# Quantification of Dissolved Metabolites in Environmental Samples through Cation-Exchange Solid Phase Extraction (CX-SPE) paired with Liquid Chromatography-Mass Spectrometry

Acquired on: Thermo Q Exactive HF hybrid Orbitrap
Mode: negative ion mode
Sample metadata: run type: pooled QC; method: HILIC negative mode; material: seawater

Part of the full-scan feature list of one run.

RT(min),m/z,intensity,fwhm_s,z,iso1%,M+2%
8.82,138.030,1.3e5,4,-,-,-
8.82,242.104,1.2e5,6,-,-,-
8.82,139.050,1.2e5,4,-,-,-
8.82,176.057,1.2e5,4,-,-,-
8.82,199.073,1.2e5,6,-,-,-
8.82,80.916,1.2e5,4,-,-,-
8.82,110.024,1.2e5,16,-,-,-
8.82,229.084,1.2e5,5,-,-,-
8.82,197.083,1.2e5,6,-,-,-
8.82,151.051,1.2e5,5,-,-,-
8.82,137.046,1.2e5,5,-,-,-
8.82,122.071,1.2e5,4,-,-,-
8.82,149.082,1.2e5,5,-,-,-
8.82,182.047,1.2e5,5,-,-,-
8.82,135.030,1.2e5,6,-,-,-
8.82,176.046,1.2e5,7,-,-,-
8.82,98.035,1.1e5,4,-,-,-
8.82,143.035,1.1e5,6,-,-,-
8.82,165.077,1.1e5,5,-,-,-
8.82,127.050,1.1e5,5,-,-,-
8.82,162.030,1.1e5,4,-,-,-
8.82,203.057,1.0e5,6,-,-,-
8.82,215.093,1.0e5,11,-,-,-
8.82,110.043,9.9e4,4,-,-,-
8.82,154.061,9.5e4,4,-,-,-
8.82,115.029,9.2e4,6,-,-,-
8.82,226.109,9.0e4,6,-,-,-
8.82,94.004,8.8e4,21,-,-,-
8.82,135.019,8.2e4,8,-,-,-
8.82,215.068,8.2e4,4,-,-,-
8.82,100.003,8.1e4,9,-,-,-
8.82,110.071,8.1e4,7,-,-,-
8.82,79.029,7.9e4,22,-,-,-
8.82,117.045,7.6e4,6,-,-,-
8.82,61.027,7.4e4,24,-,-,-
8.82,137.071,6.8e4,7,-,-,-
8.82,231.088,6.7e4,6,-,-,-
8.82,185.046,6.7e4,7,-,-,-
8.82,112.039,6.6e4,5,-,-,-
8.82,112.014,5.9e4,7,-,-,-
8.82,244.120,5.6e4,7,-,-,-
8.82,229.072,5.4e4,12,-,-,-
8.82,125.071,4.2e4,7,-,-,-
8.82,217.108,3.9e4,12,-,-,-
8.84,136.862,1.1e5,13,-,-,-
8.84,140.046,1.0e5,4,-,-,-
8.84,78.918,9.8e4,6,-,-,-
8.84,348.870,8.1e4,40,-,-,-
8.84,139.965,7.0e4,7,-,-,-
8.87,336.899,9.4e4,10,-,-,-
8.87,241.010,5.6e4,9,-,-,-
8.87,258.057,5.2e4,18,-,-,-
8.87,313.909,4.4e4,7,-,-,-
8.87,310.130,4.3e4,17,-,-,-
8.88,140.071,2.4e5,18,-,-,-
8.88,211.931,1.5e5,16,-,-,-
8.88,256.060,1.5e5,9,-,-,-
8.88,72.942,1.1e5,8,-,-,-
8.88,259.936,9.6e4,21,-,-,-
8.88,136.891,9.1e4,12,-,-,-
8.88,243.088,8.7e4,11,-,-,-
8.88,164.038,7.9e4,11,-,-,-
8.88,61.002,7.4e4,7,-,-,-
8.88,152.883,4.4e4,9,-,-,-
8.88,329.923,3.9e4,6,-,-,-
8.90,70.945,1.4e5,8,-,-,-
8.90,330.919,1.1e5,8,1,24,48
8.90,212.928,1.1e5,12,-,-,-
8.90,96.921,1.0e5,10,-,-,-
8.90,417.180,6.6e4,12,-,-,-
8.90,173.828,5.1e4,17,-,-,-
8.90,150.886,4.3e4,7,-,-,-
8.90,328.169,4.1e4,13,-,-,-
8.92,134.894,2.9e5,9,-,-,-
8.92,223.029,1.2e5,7,-,-,-
8.92,304.016,1.2e5,8,-,-,-
8.92,200.094,1.0e5,8,-,-,-
8.92,225.026,9.8e4,7,-,-,-
8.92,215.056,8.7e4,13,-,-,-
8.92,76.958,8.6e4,15,-,-,-
8.92,177.981,7.7e4,7,-,-,-
8.92,199.098,5.9e4,10,-,-,-
8.93,171.831,2.1e5,9,-,-,-
8.93,312.909,1.6e5,8,-,-,-
8.93,130.956,1.2e5,12,-,-,-
8.93,128.998,1.1e5,8,-,-,-
8.93,306.013,7.6e4,11,-,-,-
8.93,130.995,7.2e4,7,-,-,-
8.93,61.998,6.8e4,57,-,-,-
8.93,314.906,6.1e4,7,-,-,-
8.93,132.953,5.2e4,9,-,-,-
8.93,329.125,5.2e4,11,-,-,-
8.93,227.023,4.7e4,5,-,-,-
8.93,250.050,4.5e4,7,-,-,-
8.93,318.911,3.6e4,13,-,-,-
8.95,110.975,1.2e5,8,-,-,-
8.95,135.894,4.1e4,9,-,-,-
8.95,97.977,3.7e4,14,-,-,-
8.96,134.864,2.2e5,17,-,-,-
8.96,74.961,1.8e5,17,-,-,-
8.98,108.019,1.9e5,10,-,-,-
8.98,135.067,1.3e5,12,-,-,-
8.98,179.057,1.2e5,4,-,-,-
8.98,160.062,1.1e5,4,-,-,-
8.98,123.019,1.0e5,7,-,-,-
8.98,161.046,9.8e4,18,-,-,-
8.98,216.089,9.2e4,12,-,-,-
8.98,151.062,8.8e4,5,-,-,-
8.98,140.046,8.2e4,5,-,-,-
8.98,133.059,8.1e4,14,-,-,-
8.98,178.062,7.3e4,6,-,-,-
8.98,93.018,6.5e4,8,-,-,-
8.98,126.030,6.3e4,9,-,-,-
8.98,241.085,4.9e4,6,-,-,-
8.98,139.062,4.8e4,6,-,-,-
8.98,153.030,4.3e4,9,-,-,-
8.98,147.056,3.8e4,7,-,-,-
8.98,207.088,3.7e4,6,-,-,-
8.98,141.030,3.6e4,13,-,-,-
8.99,61.017,2.7e5,8,-,-,-
8.99,210.078,8.7e4,25,-,-,-
8.99,227.030,5.8e4,9,-,-,-
8.99,109.051,5.4e4,9,-,-,-
8.99,366.886,4.2e4,6,-,-,-
8.99,123.030,4.0e4,8,-,-,-
8.99,68.024,3.9e4,10,-,-,-
8.99,96.019,3.8e4,7,-,-,-
9.01,112.998,1.1e5,33,-,-,-
9.01,364.889,8.4e4,7,-,-,-
9.01,212.236,5.6e4,11,-,-,-
9.01,270.899,4.8e4,8,-,-,-
9.01,95.028,4.3e4,26,-,-,-
9.01,115.050,4.1e4,18,-,-,-
9.01,156.066,3.6e4,23,-,-,-
9.03,114.019,1.3e5,35,-,-,-
9.03,100.039,1.2e5,68,-,-,-
9.03,93.019,7.1e4,10,-,-,-
9.03,132.029,5.6e4,13,-,-,-
9.03,139.975,3.8e4,12,-,-,-
9.04,65.997,2.4e5,22,-,-,-
9.04,76.987,8.3e4,19,-,-,-
9.04,61.036,7.9e4,9,-,-,-
9.06,149.046,1.4e5,17,-,-,-
9.06,212.017,6.6e4,119,-,-,-
9.07,187.108,2.8e5,11,-,-,-
9.07,170.027,3.8e4,8,-,-,-
9.09,122.035,2.7e5,4,-,-,-
9.09,92.049,1.9e5,85,-,-,-
9.09,123.067,6.5e4,6,-,-,-
9.09,82.960,4.7e4,14,-,-,-
9.09,182.047,3.8e4,6,-,-,-
9.09,125.071,3.8e4,7,-,-,-
9.09,115.014,3.8e4,25,-,-,-
9.10,102.055,1.4e5,121,-,-,-
9.12,227.026,5.5e4,8,-,-,-
9.12,84.044,4.4e4,22,-,-,-
9.12,125.899,4.3e4,35,-,-,-
9.15,212.019,6.8e4,13,-,-,-
9.15,378.146,5.5e4,22,-,-,-
9.15,166.022,5.2e4,12,-,-,-
9.15,537.212,3.7e4,4,-,-,-
9.18,78.966,2.8e5,256,-,-,-
9.18,61.116,1.8e5,9,-,-,-
9.18,78.918,3.6e4,17,-,-,-
9.20,141.000,1.6e5,47,-,-,-
9.20,211.912,8.3e4,12,-,-,-
9.20,212.132,6.8e4,66,-,-,-
9.20,94.931,5.6e4,23,-,-,-
9.22,76.003,5.0e4,21,-,-,-
9.22,90.970,4.0e4,15,-,-,-
9.23,214.080,2.5e5,131,-,-,-
9.23,381.204,5.6e4,42,-,-,-
9.23,94.997,4.3e4,14,-,-,-
9.25,250.037,1.7e5,83,-,-,-
9.25,114.055,8.9e4,10,-,-,-
9.25,99.044,4.4e4,33,-,-,-
9.25,227.030,4.3e4,6,-,-,-
9.25,111.936,4.1e4,10,-,-,-
9.25,126.030,3.6e4,10,-,-,-
9.26,122.035,1.8e5,11,-,-,-
9.28,167.053,1.3e5,39,-,-,-
9.28,116.959,4.8e4,38,-,-,-
9.28,164.035,4.5e4,49,-,-,-
9.28,229.063,4.0e4,24,-,-,-
9.28,117.091,3.8e4,19,-,-,-
9.29,135.044,7.2e4,12,-,-,-
9.29,288.058,6.6e4,30,-,-,-
9.29,157.011,6.0e4,16,-,-,-
9.29,138.981,3.9e4,8,-,-,-
9.34,122.035,1.5e5,5,-,-,-
9.34,94.997,5.7e4,77,-,-,-
9.34,143.070,4.0e4,82,-,-,-
9.36,179.034,1.6e5,13,-,-,-
9.36,272.019,1.3e5,127,-,-,-
9.36,118.014,5.8e4,9,-,-,-
9.37,337.907,1.3e5,236,-,-,-
9.37,113.060,4.1e4,36,-,-,-
9.39,282.085,1.6e5,12,-,-,-
9.39,383.115,7.0e4,18,-,-,-
9.41,328.925,5.2e4,37,-,-,-
